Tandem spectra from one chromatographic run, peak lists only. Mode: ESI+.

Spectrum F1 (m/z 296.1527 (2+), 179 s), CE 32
84.0445/91
84.0809/76
88.0393/43
102.0551/64
106.0500/63
129.1024/74
141.0662/35
226.1024/69
226.5972/43
283.6163/34
284.1071/61
292.6213/52
299.0616/100
350.1352/33

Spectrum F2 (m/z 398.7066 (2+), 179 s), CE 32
84.0444/24
84.0805/6
86.0969/6
101.0707/6
110.0715/100
111.0740/6
155.0930/7
249.0993/6
331.5881/16
345.5883/8
346.0850/6
398.7080/64
531.2827/7
659.3452/7

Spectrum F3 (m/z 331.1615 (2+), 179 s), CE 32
72.0809/12
84.0444/12
84.0807/10
86.0965/58
129.1024/42
143.1181/100
144.1213/7
171.1129/16
183.1119/10
216.1337/13
241.0826/7
258.1084/13
345.1788/9
491.2457/32

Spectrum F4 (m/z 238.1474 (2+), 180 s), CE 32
73.0469/11
74.0599/38
84.0439/23
84.0807/31
86.0965/73
107.0519/13
129.1028/44
207.9823/14
208.0697/23
223.9798/13
224.0646/100
225.0454/13
230.1503/20
374.2386/14

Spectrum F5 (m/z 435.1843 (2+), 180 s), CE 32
84.0440/7
84.0808/8
102.0550/11
124.0399/7
129.1028/11
141.0661/20
159.0767/26
187.0715/14
324.1647/8
377.6668/6
435.1827/100
550.2529/6
568.2747/7
683.3073/8

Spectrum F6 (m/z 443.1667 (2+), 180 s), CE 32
84.0810/10
102.0550/6
141.0665/7
159.0772/7
226.1029/14
283.6156/9
350.1337/7
359.1278/7
376.6484/39
377.1471/17
385.6531/16
434.1624/16
434.6601/10
443.1668/100

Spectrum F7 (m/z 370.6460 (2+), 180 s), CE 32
84.0445/100
101.0713/14
102.0550/10
110.0714/68
167.0822/12
195.0763/23
213.0865/20
225.0964/12
241.0822/22
243.1089/17
249.0962/12
344.1257/11
353.1262/13
483.1855/17

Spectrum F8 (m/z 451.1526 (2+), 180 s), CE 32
84.0444/26
84.0807/51
102.0547/26
129.1023/32
141.0661/37
159.0762/41
187.0714/23
358.1188/14
384.6341/33
393.6385/14
433.3206/15
442.1481/28
442.6416/19
451.1535/100

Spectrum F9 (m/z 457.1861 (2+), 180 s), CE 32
72.0810/100
110.0714/29
147.0762/6
159.0770/8
164.0827/8
215.1017/13
253.0943/12
399.1587/7
553.1997/6
628.2350/5
668.2282/5
699.2646/8
814.3011/17
815.2941/4

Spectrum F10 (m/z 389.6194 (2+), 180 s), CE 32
72.0809/38
74.0601/31
84.0444/77
84.0810/41
110.0716/76
129.1025/100
161.0923/31
239.1501/35
240.1340/36
323.1024/28
337.0970/39
346.1053/34
372.1882/40
373.1710/43

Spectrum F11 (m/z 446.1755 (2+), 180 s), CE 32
84.0447/12
88.0390/7
110.0708/23
129.1034/8
200.1400/8
324.1631/15
409.1582/9
435.2346/12
436.1727/11
446.1745/100
556.2753/7
568.2670/11
736.3309/9
869.3620/23

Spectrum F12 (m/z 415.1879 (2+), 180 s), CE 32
72.0808/31
84.0446/32
84.0809/36
102.0552/18
129.1023/100
134.0452/19
141.0662/34
159.0763/41
187.0713/27
240.1346/30
262.1396/28
337.1494/20
373.1696/23
415.1869/34

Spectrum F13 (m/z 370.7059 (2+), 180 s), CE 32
84.0445/100
101.0706/14
110.0715/84
167.0815/14
195.0760/23
213.0866/16
221.1041/11
241.0810/25
242.1861/12
243.1089/19
249.1000/16
344.1217/12
370.7087/23
483.1853/17

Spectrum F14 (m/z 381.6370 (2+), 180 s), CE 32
84.0445/30
84.0802/16
86.0963/37
101.0709/11
110.0712/100
129.1028/27
217.0702/12
221.1028/14
241.0832/14
243.1096/16
262.1406/12
302.7981/11
381.6370/38
740.2956/18

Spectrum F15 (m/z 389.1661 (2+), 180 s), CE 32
72.0807/24
74.0600/19
84.0445/100
84.0809/39
88.0395/20
104.0533/18
106.0501/22
110.0715/70
129.1021/49
161.0920/25
181.0611/23
189.0872/18
389.1655/96
436.5345/17

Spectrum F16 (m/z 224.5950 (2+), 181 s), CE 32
207.0322/14
208.0327/22
209.0319/11
210.0116/7
211.0011/3
227.0415/100
228.0221/16
229.0027/13

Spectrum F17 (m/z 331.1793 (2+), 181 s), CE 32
72.0809/22
84.0443/26
84.0808/13
86.0965/59
102.0550/15
129.1023/45
130.0500/9
143.1181/100
171.1129/14
183.1128/18
216.1330/13
258.1067/16
345.1749/10
491.2430/31

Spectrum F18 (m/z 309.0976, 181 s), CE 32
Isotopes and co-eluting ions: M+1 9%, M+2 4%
86.0965/1
273.0777/1
291.0860/7
309.0974/100

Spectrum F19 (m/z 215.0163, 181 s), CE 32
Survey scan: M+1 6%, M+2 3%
70.0659/3
84.0809/11
84.9596/5
127.1245/4
129.1398/3
136.9312/4
151.1306/7
154.9409/5
155.1260/7
172.9519/6
184.9139/4
196.9206/8
197.1363/35
215.0166/100

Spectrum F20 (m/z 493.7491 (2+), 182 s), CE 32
84.0445/9
84.0809/11
102.0551/7
110.0715/71
129.1023/14
167.0921/5
195.0854/22
216.1347/6
290.1606/8
308.1725/6
377.1934/6
432.2233/5
484.7448/8
493.7495/100

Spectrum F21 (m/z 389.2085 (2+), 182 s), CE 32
72.0812/60
74.0605/48
84.0443/100
84.0810/78
110.0720/71
116.0709/39
129.1024/92
161.0936/56
189.0884/51
259.0857/34
340.6412/46
380.1638/40
380.6609/32
490.2604/47

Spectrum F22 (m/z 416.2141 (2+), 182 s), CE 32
60.0452/10
78.2447/7
84.0442/10
84.0810/36
106.0504/11
110.0717/17
129.1024/100
130.1059/9
216.1348/22
240.1363/8
378.2014/12
416.2105/96

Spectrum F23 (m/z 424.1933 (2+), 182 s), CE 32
72.0806/31
84.0444/26
84.0811/23
102.0546/32
124.0403/18
129.1026/65
141.0658/71
159.0766/100
187.0714/66
239.1501/20
240.1365/25
262.1371/30
373.1744/18
661.3065/34

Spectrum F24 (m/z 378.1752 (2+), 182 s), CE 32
70.0653/100
84.0443/14
87.0553/14
88.0397/11
98.0236/10
110.0710/10
113.0709/28
116.0704/61
129.1022/15
141.0661/21
255.1096/11
348.1402/18
501.2386/13
581.2206/9

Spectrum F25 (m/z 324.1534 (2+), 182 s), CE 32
70.0653/14
72.0809/26
84.0445/15
88.0394/19
102.0550/14
112.0871/11
127.0867/16
130.0501/11
142.0864/15
148.0607/11
187.1079/100
415.1927/10
433.2042/61
434.2064/11

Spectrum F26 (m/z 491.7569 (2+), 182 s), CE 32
84.0446/31
84.0809/64
86.0965/24
87.0554/26
102.0550/17
110.0715/51
129.1024/100
130.0497/24
132.0768/28
147.0762/22
266.1255/18
426.2140/19
483.2466/31
491.7541/100

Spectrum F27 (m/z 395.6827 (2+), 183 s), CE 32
72.0809/55
84.0446/46
84.0809/29
102.0553/20
129.1023/100
227.0649/21
239.1519/24
240.1339/38
262.1398/37
337.1505/38
355.1612/51
372.1871/21
373.1731/47
390.1970/25

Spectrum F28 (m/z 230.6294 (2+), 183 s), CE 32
70.0652/20
72.0807/25
88.0391/32
90.0549/14
112.0875/16
127.0864/25
152.0706/27
169.0998/12
170.9146/12
187.1079/49
188.9247/12
196.0610/13
246.1560/100
345.2219/18

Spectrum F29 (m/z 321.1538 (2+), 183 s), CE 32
70.0652/100
88.0397/11
112.0871/9
113.0709/21
116.0707/59
141.0664/9
255.1118/9
255.6022/9
299.0944/11
352.1262/10
466.1713/10
467.1699/10
527.2195/9
581.2292/10

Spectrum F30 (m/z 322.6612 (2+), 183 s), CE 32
70.0654/66
84.0443/60
84.0813/39
86.0965/100
87.0555/38
102.0544/39
110.0715/61
116.0710/39
129.1029/38
136.0766/55
218.8688/40
291.0877/34
308.9009/50
322.6639/63

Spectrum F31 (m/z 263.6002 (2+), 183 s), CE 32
84.0443/21
102.0548/16
176.5690/15
190.5660/16
200.1263/13
218.1382/12
232.0827/8
232.5755/10
241.0893/100
241.5911/16
246.1345/19
248.9671/7
255.0862/11
263.6026/24

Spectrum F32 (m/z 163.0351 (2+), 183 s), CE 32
55.9347/18
71.9294/17
72.9372/15
84.9597/89
89.9398/10
90.9478/13
102.9692/20
105.9349/100
118.9419/6
123.9456/36
142.0110/7
149.9608/21
154.0297/6
163.0361/13

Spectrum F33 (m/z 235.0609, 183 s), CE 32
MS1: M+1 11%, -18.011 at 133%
70.0649/3
84.0441/2
102.0547/3
140.9072/2
148.0407/2
161.0447/3
166.0486/3
235.0601/100

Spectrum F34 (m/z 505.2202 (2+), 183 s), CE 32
72.0806/38
84.0442/26
84.0809/31
101.0708/22
102.0549/33
110.0715/100
124.0402/16
129.1025/62
141.0660/44
159.0768/72
187.0720/56
463.1972/28
463.7025/17
496.2133/17

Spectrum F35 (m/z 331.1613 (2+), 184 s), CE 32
72.0811/22
84.0447/31
84.0809/14
86.0964/68
102.0551/25
129.1025/50
130.0502/16
143.1180/100
171.1139/15
183.1130/32
216.1346/12
258.1084/13
367.2090/15
491.2481/35

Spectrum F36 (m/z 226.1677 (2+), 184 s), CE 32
58.0655/8
70.0653/6
84.0809/8
112.1123/11
181.9180/6
208.0336/10
208.6494/16
210.0275/8
217.6543/28
218.1563/9
226.1642/9
228.0424/100
228.9992/42
230.0030/13

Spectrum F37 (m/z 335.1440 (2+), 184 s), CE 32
70.0654/10
72.0808/12
112.0869/11
115.0862/8
187.1075/36
215.1012/9
239.1504/11
241.1311/9
335.1446/57
416.1784/13
532.2735/42
533.2742/8
647.2997/100
648.3021/24

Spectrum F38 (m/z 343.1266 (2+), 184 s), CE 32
70.0651/15
184.0683/15
185.1025/17
205.0787/65
214.0841/80
223.0902/23
269.6004/40
278.6055/31
325.1164/26
325.6126/15
334.1213/52
334.6171/24
343.1264/100
367.1280/16

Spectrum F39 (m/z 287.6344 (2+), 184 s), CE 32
84.0808/10
110.0712/44
110.0966/19
136.0758/100
152.5923/51
165.0548/25
166.5894/11
182.0813/25
195.1146/26
257.1264/57
257.6277/15
265.6386/11
304.1775/14
332.1721/22

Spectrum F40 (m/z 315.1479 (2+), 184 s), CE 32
70.0653/28
72.0809/36
84.0445/30
88.0394/24
102.0551/27
112.0874/20
127.0866/24
130.0500/20
141.1021/17
142.0860/15
157.1087/26
187.1078/100
397.1829/21
415.1937/57

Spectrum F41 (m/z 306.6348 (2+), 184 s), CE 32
70.0653/39
72.0808/46
84.0445/100
102.0550/66
112.0872/28
130.0501/59
148.0605/30
152.0708/53
241.0821/45
259.0923/51
294.1453/31
306.6347/24
336.1674/41
397.1832/29

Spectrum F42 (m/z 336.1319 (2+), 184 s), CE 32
70.0652/27
84.0444/17
112.0870/27
187.1087/36
239.1500/18
248.6116/18
295.1198/21
313.1298/22
318.1205/23
327.1277/32
336.1326/100
533.2783/32
648.3016/91
649.2985/21

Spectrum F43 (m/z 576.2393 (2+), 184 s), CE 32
110.0714/100
138.0663/6
164.1191/11
209.1397/34
237.1343/23
253.0954/8
452.6817/11
516.7093/16
517.2086/7
532.2729/6
567.2365/7
567.7332/8
576.2428/81
915.3479/8

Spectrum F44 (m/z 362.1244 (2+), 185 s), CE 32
70.0287/36
70.0652/17
84.0446/41
88.0394/26
110.0714/43
272.5856/29
310.0993/25
314.1038/32
316.1392/29
327.6025/17
328.0997/83
328.6003/28
337.1058/100
337.6064/26

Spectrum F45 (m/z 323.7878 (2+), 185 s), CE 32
70.0651/17
72.0809/28
84.0443/15
88.0395/21
102.0550/15
112.0869/12
127.0869/18
130.0507/11
142.0864/16
148.0610/13
187.1079/100
259.0930/8
415.1931/11
433.2042/69

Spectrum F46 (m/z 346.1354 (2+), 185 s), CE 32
70.0292/27
84.0448/58
88.0392/26
110.0717/29
236.1394/48
278.1595/27
328.1022/26
336.1290/60
336.6282/20
346.1347/100
351.1646/30
393.1861/35
669.2837/65
670.2890/25

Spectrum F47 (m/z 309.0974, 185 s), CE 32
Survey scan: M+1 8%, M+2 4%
84.0802/1
245.1225/1
263.1327/1
291.0820/6
309.0974/100

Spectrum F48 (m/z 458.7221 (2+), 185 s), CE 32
70.0653/80
72.0809/12
84.0447/15
84.0809/21
101.0709/8
110.0717/21
129.1023/63
159.0778/9
187.0713/9
240.1347/18
262.1410/12
450.2074/8
458.7213/100
847.3757/8

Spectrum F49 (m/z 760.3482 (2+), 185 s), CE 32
110.0715/18
129.1023/3
253.0923/4
292.1289/2
349.1260/3
645.8140/9
646.3135/4
669.8115/3
751.3503/4
751.8337/8
752.3055/2
760.3508/100
1038.5336/4
1153.5792/3

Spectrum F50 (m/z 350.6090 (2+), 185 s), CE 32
84.0445/41
102.0553/67
110.0713/17
130.0500/17
185.1049/14
263.5890/39
277.5836/46
286.5906/14
290.1051/16
299.1069/100
299.6075/28
342.1048/16
350.6119/15
425.1213/44

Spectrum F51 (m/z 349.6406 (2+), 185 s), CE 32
74.0600/21
84.0448/56
88.0395/20
102.0548/23
110.0717/100
120.0651/19
136.0392/25
140.0354/32
203.0656/26
221.1037/29
249.0959/34
319.1331/19
341.1248/18
368.1536/32

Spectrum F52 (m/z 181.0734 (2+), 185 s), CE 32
84.9597/8
105.9351/5
119.0728/4
128.5520/5
135.0680/100
135.5695/14
149.9612/6

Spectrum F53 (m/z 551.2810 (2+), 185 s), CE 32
110.0714/100
209.1030/7
235.1191/42
288.1456/31
398.7082/13
482.7527/27
483.2500/9
542.2763/53
542.7766/26
551.2805/90
659.3464/9
796.4063/15
867.4478/16
964.4977/9

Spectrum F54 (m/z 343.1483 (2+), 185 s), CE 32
70.0653/100
88.0393/26
116.0706/48
165.5756/22
185.1031/20
205.0797/94
214.0847/96
223.0886/28
255.6015/25
269.6007/52
278.6057/35
325.1172/42
334.1219/70
334.6199/39

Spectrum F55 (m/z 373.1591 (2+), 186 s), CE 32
70.0290/40
70.0654/100
84.0445/26
87.0564/13
102.0553/39
110.0716/24
116.0708/67
129.1034/28
182.0453/21
217.0820/34
255.1101/16
316.1203/14
501.2448/46
631.2383/17

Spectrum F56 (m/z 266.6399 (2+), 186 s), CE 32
70.0654/24
72.0809/100
84.0444/57
102.0549/27
110.0720/43
112.0875/19
130.0512/19
136.0778/22
183.1134/34
238.9850/21
239.1515/29
257.6317/18
286.1483/14
433.2060/35

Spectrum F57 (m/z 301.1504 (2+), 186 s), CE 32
72.0804/14
84.0442/35
102.0546/42
110.0716/21
112.0872/12
151.0881/11
187.1086/30
267.0171/17
283.0487/100
285.0294/37
286.1477/12
287.0216/11
303.0591/40
387.1980/19

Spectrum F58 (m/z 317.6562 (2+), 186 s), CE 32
53.8574/58
82.0287/64
84.0445/100
120.6764/58
128.0338/98
129.1021/94
302.8401/66
363.4899/54
467.3198/55

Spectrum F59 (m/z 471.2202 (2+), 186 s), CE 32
84.0449/40
84.0812/41
101.0715/24
110.0719/29
129.1031/48
136.0761/70
147.0774/16
165.0555/41
182.0813/100
185.0923/17
269.1145/35
302.7912/17
673.3527/15
760.3557/16

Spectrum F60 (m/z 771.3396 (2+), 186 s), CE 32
110.0714/8
145.8206/2
253.0943/3
351.8876/2
352.1406/2
504.1445/4
656.8046/14
657.3080/7
689.8127/4
690.3113/4
762.3405/6
762.8325/7
771.3419/100
1357.3190/3

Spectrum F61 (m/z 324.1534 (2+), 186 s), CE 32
72.0819/16
84.0445/16
88.0400/16
102.0552/20
109.9803/15
127.0869/20
142.0858/12
187.1075/100
415.1942/13
423.0652/12
433.2049/56

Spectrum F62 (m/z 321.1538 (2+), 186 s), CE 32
70.0653/100
88.0392/11
112.0880/10
113.0711/16
114.0560/8
116.0707/67
142.3537/8
196.0611/9
264.1149/9
352.1270/8
386.2108/9
467.1761/8
527.2133/9
581.2288/13

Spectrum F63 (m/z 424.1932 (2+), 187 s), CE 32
70.0654/39
84.0808/28
110.0715/100
114.0545/32
124.0399/30
129.1025/49
141.0665/37
159.0768/59
185.0922/75
187.0718/34
392.7082/26
409.1904/68
409.5202/40
507.2399/49

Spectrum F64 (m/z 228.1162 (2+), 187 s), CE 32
88.0390/8
110.0720/7
124.0394/7
156.0773/22
168.9260/7
183.9123/100
185.9288/8
196.9205/7
201.9229/33
203.9383/13
213.9214/21
229.9192/9
230.0000/13
269.1607/6

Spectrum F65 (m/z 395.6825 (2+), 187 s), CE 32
70.0653/38
72.0809/60
84.0445/44
84.0806/32
110.0716/55
120.0806/27
129.1024/100
134.0449/20
240.1331/31
262.1397/36
337.1505/29
355.1604/47
373.1740/38
390.1959/19

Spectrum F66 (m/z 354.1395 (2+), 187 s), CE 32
70.0648/8
110.0727/5
113.0708/4
169.1067/4
178.0836/4
196.0598/5
283.6183/7
332.1438/100
332.6455/22
354.1429/4
386.2138/7
395.1585/5
544.2568/5
641.2974/14

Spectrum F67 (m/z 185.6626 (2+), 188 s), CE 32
84.0446/30
85.0766/10
97.0283/11
112.1122/47
126.0551/100
129.1387/10
138.0554/13
144.0650/21
144.9976/20
158.1175/35
168.0652/9
170.9954/13
171.9964/14
203.9399/12

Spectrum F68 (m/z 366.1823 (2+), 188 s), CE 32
70.0652/27
84.0442/100
84.0805/55
102.0549/24
110.0718/26
129.1027/94
130.0500/30
136.0758/32
138.0551/60
147.0768/29
168.0661/31
229.1201/23
366.1772/30
475.2531/26

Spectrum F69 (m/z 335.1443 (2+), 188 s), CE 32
70.0652/20
83.0609/5
110.0714/100
111.0745/6
112.0870/6
155.0934/6
175.1195/7
260.6185/6
278.1357/27
278.6363/8
418.2072/10
531.2861/11
532.2822/7
647.2982/10

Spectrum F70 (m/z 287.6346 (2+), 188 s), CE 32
66.9733/19
70.0656/32
70.6636/19
84.0440/34
86.0973/22
110.0722/52
121.0130/19
136.0758/100
152.5921/38
175.1180/22
224.9650/24
230.6357/47
270.9812/20
406.0637/22

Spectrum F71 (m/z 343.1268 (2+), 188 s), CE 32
70.0653/100
88.0393/29
112.0869/8
116.0707/50
140.0338/8
196.0618/6
205.0801/6
214.0869/9
343.1285/9
352.1234/8
386.2107/7
526.2263/7
527.2234/10
581.2321/6

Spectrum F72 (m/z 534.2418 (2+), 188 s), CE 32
84.0445/24
84.0808/23
101.0709/14
110.0714/28
129.1022/37
195.0765/6
213.0873/5
218.1499/9
241.0814/11
369.1398/8
525.2370/7
525.7301/10
534.2415/100
635.2380/5

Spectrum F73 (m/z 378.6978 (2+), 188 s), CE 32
72.0809/37
74.0601/48
84.0447/31
84.0806/29
102.0547/16
110.0714/92
129.1024/49
140.0697/17
156.0770/100
203.1027/49
231.0969/26
240.1354/14
378.6979/70
526.2993/24

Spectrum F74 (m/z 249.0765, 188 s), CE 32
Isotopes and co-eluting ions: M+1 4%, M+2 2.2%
213.0552/1
231.0659/5
234.9518/1
249.0765/100

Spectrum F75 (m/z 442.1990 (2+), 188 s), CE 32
84.0449/12
86.0965/100
101.0713/8
110.0716/34
133.0603/12
156.0771/29
229.1200/7
244.0929/14
267.1109/9
395.1695/6
442.2026/36
527.2194/13
638.2568/6
770.3063/13

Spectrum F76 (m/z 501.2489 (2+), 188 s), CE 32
84.0444/10
84.0808/21
102.0551/16
129.1023/31
130.0866/5
140.0705/8
147.1127/6
185.0923/4
204.1342/11
240.1363/4
315.1671/5
403.2305/7
492.2412/4
501.2485/100

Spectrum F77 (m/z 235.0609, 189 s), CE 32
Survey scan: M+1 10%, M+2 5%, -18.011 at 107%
72.9367/3
110.0709/3
189.0423/3
207.0520/4
217.0484/3
220.9073/3
220.9814/4
235.0599/100

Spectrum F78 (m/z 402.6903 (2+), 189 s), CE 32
72.0808/76
84.0445/100
84.0808/65
102.0559/80
110.0714/33
129.1019/75
130.0493/26
136.0753/27
147.1127/42
258.1465/38
290.1482/25
355.1593/36
402.6879/22
546.2772/26

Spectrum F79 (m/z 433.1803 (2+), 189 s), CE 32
70.0651/81
84.0449/41
102.0543/33
112.0870/42
173.0916/34
175.1183/59
217.0816/45
241.1303/66
287.1360/34
304.1627/100
393.1747/31
416.1747/60
534.2493/37
621.2803/64

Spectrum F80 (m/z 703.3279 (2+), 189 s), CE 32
106.7129/3
110.0712/18
225.0979/5
253.0939/12
292.1298/4
368.1165/5
645.8162/6
646.3104/6
694.8312/4
695.3264/4
703.3305/100
1038.4955/4

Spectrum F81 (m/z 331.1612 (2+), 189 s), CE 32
70.0283/24
70.0653/27
72.0811/56
84.0444/79
86.0962/51
102.0550/60
129.1027/75
130.0492/33
143.1173/100
183.1128/77
367.2052/24
468.2542/20
491.2423/39
496.2477/28

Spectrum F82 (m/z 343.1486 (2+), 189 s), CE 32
70.0651/100
84.0436/21
88.0392/29
102.0546/18
110.0718/13
116.0704/56
205.0793/15
214.0831/30
253.0512/12
269.5984/30
278.6072/15
325.1156/12
334.1218/18
367.1176/14

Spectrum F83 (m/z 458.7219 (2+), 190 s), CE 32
70.0656/81
72.0804/12
84.0445/29
84.0812/54
101.0712/16
110.0717/40
129.1025/79
240.1344/16
458.7225/100
525.2434/13
655.2839/13
668.0306/12

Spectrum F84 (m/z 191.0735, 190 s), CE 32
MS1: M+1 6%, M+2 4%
71.0492/100
78.9848/33
93.0001/14
96.9952/53
108.9952/45
111.0108/45
119.0156/19
131.0161/70
133.0316/60
137.0264/41
144.9585/17
149.0264/52
159.0473/48
191.0753/52

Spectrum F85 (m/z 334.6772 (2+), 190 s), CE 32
70.0654/4
110.0715/100
112.0865/4
155.0932/6
175.1197/9
260.6172/5
278.1355/32
278.6373/9
288.2026/5
317.1580/6
334.6775/62
403.2301/5
418.2048/8
531.2882/12

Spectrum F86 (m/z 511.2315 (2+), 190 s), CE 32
112.0873/5
125.0704/6
143.0820/5
173.0922/10
175.1193/12
183.0782/5
201.0871/4
432.7114/6
474.2314/33
474.7307/13
480.2299/5
489.2364/100
489.7376/37
511.2330/4

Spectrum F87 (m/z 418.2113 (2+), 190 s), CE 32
60.0447/53
72.0812/42
84.0809/40
110.0715/11
116.0724/8
129.1024/11
158.0922/12
163.0711/91
175.1194/35
237.3241/8
325.0948/8
406.3336/8
418.2063/100
673.3453/19

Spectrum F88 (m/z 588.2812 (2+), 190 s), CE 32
84.0446/8
84.0808/17
129.1024/37
130.0503/10
147.0766/14
185.0923/14
213.0872/10
229.1185/12
234.1085/13
257.1136/9
544.2728/34
544.7751/19
566.2861/100
566.7869/50

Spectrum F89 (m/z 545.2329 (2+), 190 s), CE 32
84.0440/19
84.0803/19
110.0723/19
129.1031/33
214.7696/8
282.3944/9
284.0931/10
373.3786/10
541.0013/10
545.2347/100

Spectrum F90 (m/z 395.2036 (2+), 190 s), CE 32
72.0811/45
84.0447/64
84.0807/51
101.0709/23
102.0549/24
110.0712/100
129.1024/91
134.0453/22
240.1346/36
262.1412/44
337.1524/30
355.1613/52
372.1891/27
373.1719/41

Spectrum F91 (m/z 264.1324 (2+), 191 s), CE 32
60.0448/14
70.0653/100
84.0444/9
110.0712/38
116.0704/37
166.0628/8
207.0944/13
247.0308/31
251.1510/9
255.1094/36
298.1516/12
384.2012/7
412.2019/18
413.1801/23

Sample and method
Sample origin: Homo sapiens
Acquired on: Thermo Q Exactive HF-X Orbitrap
Preparation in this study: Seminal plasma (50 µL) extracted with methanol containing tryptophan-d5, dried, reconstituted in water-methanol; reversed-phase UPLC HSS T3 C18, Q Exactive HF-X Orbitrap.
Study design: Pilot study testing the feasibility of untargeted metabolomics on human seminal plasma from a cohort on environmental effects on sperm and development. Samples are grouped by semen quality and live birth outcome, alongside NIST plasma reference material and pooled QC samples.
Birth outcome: Not-live birth
Material: seminal plasma
Clinical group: normal semen quality
Study: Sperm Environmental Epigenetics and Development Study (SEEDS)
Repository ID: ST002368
